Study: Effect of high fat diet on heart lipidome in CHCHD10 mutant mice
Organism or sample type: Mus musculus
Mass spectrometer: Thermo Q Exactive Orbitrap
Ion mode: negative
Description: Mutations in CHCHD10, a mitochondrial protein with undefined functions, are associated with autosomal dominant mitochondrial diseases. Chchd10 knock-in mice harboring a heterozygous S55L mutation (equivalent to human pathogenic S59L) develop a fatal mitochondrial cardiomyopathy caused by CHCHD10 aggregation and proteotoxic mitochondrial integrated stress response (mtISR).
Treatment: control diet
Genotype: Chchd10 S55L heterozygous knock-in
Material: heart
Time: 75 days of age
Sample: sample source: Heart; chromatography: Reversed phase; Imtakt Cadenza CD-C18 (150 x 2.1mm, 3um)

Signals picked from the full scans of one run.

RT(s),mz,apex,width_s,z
975,1003.5215,7.8e4,8,1
975,1546.0864,7.4e4,3,-
975,798.5374,7.0e4,10,-
975,1179.7376,5.8e4,9,-
975,822.4707,5.5e4,10,-
975,801.5039,5.4e4,6,-
975,796.4673,5.3e4,8,-
976,694.4822,1.5e5,10,1
976,994.5258,1.4e5,10,-
976,1045.5247,1.1e5,12,1
976,874.4830,1.0e5,9,1
976,844.5511,8.6e4,8,-
976,833.5106,8.3e4,9,-
976,900.4719,7.6e4,10,-
976,928.5412,6.2e4,13,-
976,854.4791,6.1e4,7,-
976,1049.5094,5.9e4,13,-
976,1021.5239,5.8e4,7,-
976,993.5090,5.5e4,9,-
977,838.5007,5.7e5,10,1
977,712.4925,5.1e5,14,1
977,855.4913,2.5e5,8,1
977,906.4881,1.5e5,9,1
977,724.4931,7.0e4,9,1
978,812.5237,2.4e5,23,1
978,953.5370,2.1e5,12,1
978,836.5811,1.2e5,9,1
978,822.5660,9.8e4,10,-
978,828.4730,7.3e4,8,-
978,690.0043,7.0e4,9,-
978,886.5073,6.8e4,9,-
979,789.5268,2.7e5,10,-
979,785.5170,7.1e4,8,-
979,564.4969,6.2e4,8,-
979,547.5069,5.4e4,7,-
980,839.5440,1.7e5,19,-
980,1473.0811,1.4e5,8,1
980,1566.9656,8.8e4,20,-
980,525.4631,7.3e4,12,-
980,340.2026,5.9e4,12,-
980,542.4537,5.6e4,7,-
980,225.0401,4.9e4,6,-
982,818.5176,3.2e5,9,1
982,767.5185,1.9e5,10,1
982,900.5277,1.3e5,8,1
982,945.5117,8.7e4,10,1
983,883.5384,5.8e5,15,1
983,906.6163,2.2e5,7,1
983,1553.1270,2.1e5,10,1
983,805.5267,2.1e5,13,1
983,1453.0903,1.6e5,5,1
983,951.5282,1.4e5,8,-
983,1467.1233,1.3e5,7,-
983,899.5146,1.1e5,8,-
983,1441.0775,8.3e4,7,1
983,779.5420,7.1e4,7,-
983,1580.1478,7.0e4,6,-
983,1542.0684,6.7e4,6,-
983,849.5363,6.5e4,8,-
983,1440.1043,6.0e4,6,-
983,1570.1158,5.9e4,6,-
983,1065.9946,5.8e4,10,-
983,960.4769,5.8e4,6,-
983,690.5054,5.4e4,9,-
983,635.8820,4.9e4,7,-
984,832.5435,3.6e5,9,1
984,1518.1205,2.4e5,7,1
984,895.4970,1.3e5,9,1
985,877.5253,3.1e5,10,-
985,831.5284,2.6e5,8,-
985,312.1710,9.2e4,5,-
986,810.5278,4.3e5,14,1
986,809.5187,3.3e5,12,-
986,720.4969,1.6e5,10,1
986,473.2818,1.1e5,10,-
986,888.6451,1.0e5,9,-
986,986.4689,9.2e4,5,-
986,602.8913,6.8e4,15,-
987,919.5051,4.0e5,8,1
987,1559.0762,3.9e5,6,1
987,747.4961,3.0e5,20,1
987,892.4889,2.3e5,10,1
987,634.8806,1.3e5,8,-
987,992.4865,8.9e4,7,-
989,924.4980,5.5e5,8,1
989,918.4798,3.6e5,10,-
989,979.4528,3.2e5,10,1
989,902.5173,3.2e5,9,1
989,872.4859,3.1e5,9,1
989,975.4558,1.6e5,7,1
989,934.4565,1.5e5,7,-
989,751.5766,1.5e5,10,-
990,208.6346,3.3e5,9,-
990,932.5024,1.5e5,8,-
990,208.8855,1.4e5,9,-
990,208.7600,8.6e4,8,-
991,873.5495,5.9e5,10,1
991,1572.1689,3.2e5,6,1
991,844.5301,1.7e5,6,-
991,759.5175,1.3e5,13,-
992,1566.0725,2.7e5,8,1
992,936.4520,1.8e5,9,1
992,962.5343,1.8e5,6,-
992,897.5548,1.6e5,13,-
992,716.5232,1.6e5,5,-
993,781.6307,4.9e5,9,-
993,850.6216,3.7e5,9,1
993,799.6283,2.3e5,9,-
993,1466.9706,1.6e5,30,-
993,810.5659,1.6e5,7,-
993,793.5322,1.4e5,11,-
993,840.5745,1.1e5,14,-
994,1564.1972,4.1e5,8,1
994,1529.1274,3.3e5,9,1
994,722.6128,3.1e5,8,1
994,1558.1032,3.1e5,8,1
994,956.5190,2.9e5,9,-
994,880.5975,2.4e5,10,-
994,746.5073,2.0e5,6,-
994,207.6350,1.7e5,6,-
995,910.5207,2.9e5,8,-
995,206.8936,1.8e5,8,-
997,206.6427,3.8e5,8,-
998,723.4964,5.8e5,8,1
998,213.8258,2.5e5,6,-
998,878.5296,1.7e5,21,-
999,1560.1092,1.2e5,8,-
1002,221.6408,4.7e5,14,-
1002,969.5101,3.4e5,8,-
1002,985.4755,3.0e5,6,-
1002,221.5154,2.4e5,11,-
1004,1193.7531,4.3e5,8,-
1004,921.5694,2.9e5,15,-
1004,221.2669,1.8e5,8,-
1005,1265.9822,5.6e5,785,-
1005,955.5447,5.5e5,13,-
1005,732.4966,3.9e5,13,-
1005,1015.5097,3.2e5,14,-
1005,821.5353,2.9e5,13,-
1005,297.1525,1.2e5,10,-
1006,473.2814,1.4e5,13,-
1007,205.1477,2.1e5,7,-
1007,205.0379,7.8e4,6,-
1008,856.5896,2.3e5,14,-
1009,842.5504,5.1e5,14,-
1009,920.5657,4.2e5,14,-
1009,215.0094,2.9e5,10,-
1009,892.4646,2.8e5,6,-
1009,825.5051,2.6e5,7,-
1010,231.9312,4.1e5,47,-
1010,762.4153,2.8e5,7,-
1010,846.4738,2.2e5,8,-
1010,914.5741,1.8e5,8,-
1010,761.9553,9.4e4,5,-
1012,1596.1009,3.9e5,7,1
1012,208.7342,9.1e4,6,-
1013,758.5125,3.6e5,10,-
1014,868.5711,4.8e5,9,1
1014,761.5163,3.2e5,15,-
1014,918.4820,2.0e5,9,-
1015,585.3286,4.4e5,10,1
1015,851.5201,3.2e5,6,-
1015,1584.1213,2.1e5,7,1
1015,1219.7675,1.9e5,8,-
1015,1266.9818,1.7e5,8,-
1015,200.9539,4.9e4,5,-
1016,902.5518,4.0e5,7,-
1016,759.5175,2.6e5,9,-
1017,1165.9862,3.5e5,10,-
1017,659.5135,1.1e5,8,-
1017,854.5292,1.1e5,16,-
1017,235.9254,6.2e4,7,-
1018,699.4964,3.6e5,10,-
1018,739.5121,9.4e4,10,-
1020,200.6424,6.3e5,11,-
1020,1550.0951,3.1e5,7,-
1020,200.8933,2.4e5,9,-
1020,200.7679,1.8e5,9,-
1021,720.4977,5.9e5,11,-
1021,772.5291,3.6e5,11,-
1022,932.5196,2.7e5,15,-
1022,1537.0580,2.2e5,5,-
1022,950.4926,1.1e5,8,-
1023,1496.0415,6.2e5,8,1
1023,1594.1183,5.1e5,16,1
1023,768.5233,1.1e5,9,-
1023,215.3900,5.5e4,10,-
1024,1574.1050,2.6e5,11,-
1024,203.8555,9.7e4,11,-
1024,203.9778,5.3e4,7,-
1025,827.9415,1.9e5,10,-
1025,725.5128,8.3e4,8,-
1026,929.5372,4.1e5,16,1
1026,898.5686,3.6e5,11,-
1026,821.5533,3.2e5,18,-
1026,207.1464,3.0e5,11,-
1026,890.5927,2.6e5,8,1
1026,829.1966,1.6e5,8,-
1026,1538.0532,1.5e5,10,-
1026,207.3975,8.6e4,13,-
1028,207.2718,5.7e4,7,-
1029,816.5100,3.1e5,14,-
1029,859.5282,1.2e5,7,-
1030,873.5489,6.0e5,13,-
1030,1465.9684,5.6e5,270,-
1030,822.5658,2.6e5,10,-
1030,958.5332,2.2e5,13,-
1031,872.5584,4.5e5,23,-
1031,906.5781,1.7e5,13,-
1032,913.5454,1.4e5,9,-
1032,831.4990,1.1e5,5,-
1032,901.5767,8.7e4,7,-
1032,894.5451,7.3e4,10,-
1033,964.5503,1.6e5,12,1
1033,1219.7681,1.1e5,7,-
1033,689.5597,9.7e4,7,-
1035,953.5374,2.6e5,10,1
1035,892.5696,2.3e5,13,-
1036,840.5756,4.8e5,9,1
1036,823.4853,2.6e5,8,1
1036,1487.0310,2.1e5,7,1
1036,919.5900,1.9e5,9,-
1036,946.5784,1.2e5,16,-
1036,1551.0407,8.8e4,6,-
1036,695.9944,8.1e4,15,-
1036,753.5413,8.0e4,9,-
1036,326.1875,7.1e4,12,-
1036,1166.9896,6.6e4,8,-
1037,1496.0698,5.3e5,9,1
1037,722.5137,5.0e5,14,1
1037,801.5036,3.8e5,9,-
1037,708.4985,2.0e5,9,-
1037,874.4827,1.8e5,8,-
1037,1525.0941,1.4e5,9,-
1037,868.5683,1.3e5,9,-
1037,925.4420,1.3e5,9,-
1037,752.5236,1.2e5,7,-
1037,1443.0874,1.2e5,5,-
1038,899.5654,3.8e5,14,-
1038,868.4657,2.6e5,9,1
1038,895.5791,2.0e5,10,-
1038,822.4720,1.7e5,9,-
1038,1500.0045,1.6e5,6,1
1038,1514.0519,1.2e5,7,-
1038,1087.7397,1.1e5,6,-
1038,909.5490,1.0e5,9,-
1038,1571.1018,9.9e4,11,-
1038,841.5227,8.4e4,10,-
1038,265.1476,8.4e4,9,-
1039,1526.0331,3.0e5,8,1
1039,918.5863,2.9e5,9,-
1039,696.4975,1.6e5,15,-
1039,925.5927,1.6e5,8,-
1039,748.5721,1.5e5,10,-
1039,690.4997,1.3e5,9,-
1040,904.6083,3.2e5,10,1
1040,937.5829,2.3e5,10,1
1040,844.5488,1.7e5,11,-
1040,1566.9641,1.2e5,9,-
1040,739.0294,1.2e5,9,-
1041,869.5672,4.0e5,15,-
1041,1556.1070,3.5e5,8,1
1041,761.5529,1.7e5,13,-
1041,1513.0485,1.6e5,6,-
1041,843.5509,1.3e5,13,-
1041,650.9500,9.1e4,8,-
1043,744.5636,5.4e5,10,1
1043,1552.0504,2.8e5,10,1
1043,849.4984,2.0e5,7,-
1043,578.5127,1.5e5,11,-
1043,249.9776,1.2e5,8,-
1044,561.5227,4.2e5,10,-
1044,827.5203,3.2e5,9,-
1044,848.4852,2.3e5,9,-
1044,1570.0975,1.4e5,14,-
1044,213.1470,5.0e4,9,-
1045,792.5474,5.7e5,14,1
1045,877.5788,3.3e5,10,-
1045,1524.0911,3.3e5,16,-
1045,842.5477,3.0e5,13,-
1045,894.4812,2.2e5,10,-
1045,1491.1136,1.2e5,8,1
1045,765.0789,1.2e5,10,-
1046,737.5818,2.6e5,11,-
1046,763.9661,1.2e5,7,-
1046,734.5119,5.9e4,14,-
1047,818.5465,6.2e5,9,-
1047,897.5671,5.6e5,14,-
1047,1517.1292,2.9e5,9,1
1047,814.5937,1.7e5,9,-
1047,979.5534,1.3e5,8,-
1047,309.1707,1.0e5,8,-
1047,798.5448,8.2e4,9,-
1048,865.5912,3.3e5,13,-
1048,828.4952,1.9e5,13,-
1048,1466.9700,1.8e5,13,-
1048,794.5661,1.6e5,5,-
1048,222.1448,1.2e5,10,-
1048,205.6537,1.1e5,9,-
1048,689.0050,6.4e4,10,-
1049,554.4789,4.5e5,10,1
1049,800.6134,3.6e5,10,-
1049,846.5681,3.2e5,10,1
1049,886.8720,1.2e5,8,-
1049,222.0193,5.3e4,7,-
1051,787.5714,3.1e5,9,-
1051,800.5393,3.0e5,7,1
1051,750.5430,2.8e5,7,-
1051,221.8939,2.5e5,11,-
1051,832.5878,2.0e5,15,-
1051,898.5721,1.9e5,13,-
1051,1576.1240,1.5e5,7,-
1051,860.5830,1.1e5,6,-
1051,901.4995,5.0e4,9,-
1052,878.5534,4.7e5,10,1
1052,848.5809,1.7e5,11,-
1052,945.5134,1.3e5,7,-
1052,971.5282,1.3e5,9,-
1052,1023.5407,1.3e5,8,-
1052,964.5533,1.0e5,8,-
1053,790.5674,5.8e5,7,-
1053,922.5795,5.5e5,8,1
1053,231.9315,3.9e5,46,-
1053,571.4691,2.7e5,11,1
1053,908.5641,2.3e5,7,1
1053,1017.5247,2.0e5,10,-
1053,1266.9852,1.6e5,11,-
1053,760.5517,1.6e5,7,-
1053,856.5106,1.5e5,8,-
1053,793.5465,1.4e5,5,-
1053,1276.8005,1.2e5,9,-
1053,884.5651,9.0e4,8,-
1054,776.5524,3.7e5,6,-
1054,1275.7471,2.3e5,6,-
1054,870.5487,1.7e5,9,-
1054,844.5604,1.3e5,8,-
1054,1560.1033,1.1e5,6,-
1055,1480.0402,2.9e5,9,1
1055,339.1996,2.6e5,54,-
1055,1498.0851,2.5e5,7,1
1055,875.5674,1.6e5,3,-
1055,857.5653,1.2e5,7,-
1055,326.1873,5.0e4,13,-
1056,801.5677,3.6e5,9,-
1056,1525.1059,1.8e5,5,-
1056,821.5526,1.7e5,13,-
1056,850.4840,1.6e5,5,-
1056,1507.0745,1.4e5,7,-
1056,864.5689,1.1e5,7,-
1056,265.1477,8.8e4,20,-
1056,309.1704,8.2e4,8,-
1057,854.5566,4.1e5,7,1
1057,799.4859,1.9e5,9,-
1057,798.4711,1.5e5,7,-
1057,602.8909,1.1e5,16,-
1059,1259.7989,5.7e5,10,1
1059,1485.0110,3.2e5,7,1
1059,634.8813,2.4e5,14,-
1059,1542.0875,2.0e5,6,-
1059,736.5519,2.0e5,10,-
1059,1538.0905,1.9e5,8,1
1059,1554.0806,1.5e5,6,1
1060,1484.0083,2.1e5,6,-
1060,233.1542,1.7e5,9,-
1060,804.4716,7.9e4,6,-
1061,1516.0075,5.6e5,7,1
1061,311.1687,5.4e5,24,1
1061,1584.0620,4.7e5,9,1
1061,787.5955,4.2e5,8,1
1061,1530.0895,4.0e5,15,1
1061,830.4761,3.9e5,10,-
1061,831.4869,3.8e5,17,-
1061,858.5259,3.3e5,14,-
1061,933.4471,3.2e5,10,1
1061,1552.0602,2.7e5,6,-
1061,933.5989,2.6e5,13,1
1061,1505.0720,2.2e5,8,-
1061,882.4883,2.1e5,8,-
1061,232.3639,8.9e4,9,-
1061,232.3689,7.4e4,11,-
1061,1535.0455,7.3e4,8,-
1062,876.4720,3.9e5,9,1
1062,880.5666,3.8e5,11,1
1062,1249.7784,3.7e5,11,1
1062,570.4659,3.0e5,13,-
1062,846.4375,2.6e5,6,-
1062,1510.0251,2.5e5,6,1
1062,473.2822,2.1e5,8,-
1062,924.3963,1.7e5,7,-
1062,379.2682,1.6e5,10,-
1062,648.4807,7.8e4,6,-
1063,293.1759,4.9e5,53,-
1063,297.1527,1.9e5,14,-
1063,791.5929,1.8e5,11,-
1064,1482.0528,4.5e5,8,1
1064,1537.0449,1.8e5,11,1
1064,221.1542,1.6e5,10,-
1066,1561.0643,2.4e5,11,-
1066,762.5662,2.3e5,14,-
1066,327.2327,1.4e5,10,-
